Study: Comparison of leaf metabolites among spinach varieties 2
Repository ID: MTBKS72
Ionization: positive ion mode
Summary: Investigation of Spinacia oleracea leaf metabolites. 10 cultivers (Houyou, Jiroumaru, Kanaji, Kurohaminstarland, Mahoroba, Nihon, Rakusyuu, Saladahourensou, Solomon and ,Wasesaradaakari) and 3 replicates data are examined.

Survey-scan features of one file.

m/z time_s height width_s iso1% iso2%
292.726 2854 1.6e4 20 42 -
1125.533 2854 1.3e4 50 - -
831.573 2855 3.7e4 43 43 -
729.494 2855 3.1e4 36 - -
394.867 2855 2.8e4 24 - -
921.331 2855 2.6e4 19 - -
635.432 2855 2.5e4 15 - -
1381.963 2855 2.5e4 24 - -
460.675 2855 2.2e4 15 - -
789.444 2855 1.9e4 10 121 -
807.543 2855 1.2e4 29 - -
792.562 2855 1.2e4 32 - -
1041.777 2857 1.1e4 37 77 -
368.543 2859 1.7e4 24 - -
1097.710 2859 1.2e4 10 - -
614.236 2860 3.1e4 7 - -
909.557 2860 1.1e4 29 - -
785.460 2862 2.7e4 70 - -
1124.530 2862 1.6e4 21 - -
327.651 2862 1.5e4 31 - -
394.883 2867 2.6e4 9 - -
1382.018 2867 2.4e4 12 - -
460.695 2867 1.8e4 12 - -
1146.751 2867 1.0e4 43 - -
614.256 2871 3.0e4 15 - -
552.832 2871 2.5e4 12 - -
502.575 2871 1.9e4 17 - -
425.258 2871 1.7e4 16 - -
368.561 2871 1.2e4 7 - -
394.888 2872 1.8e4 14 - -
425.264 2872 1.4e4 34 - -
552.842 2874 1.9e4 14 - -
460.702 2874 1.5e4 16 - -
368.564 2874 1.2e4 12 - -
691.049 2876 2.7e4 14 - -
614.268 2876 2.7e4 16 - -
381.036 2876 1.6e4 61 - -
691.060 2876 1.6e4 14 - -
269.800 2876 1.5e4 20 - -
394.896 2876 1.5e4 5 - -
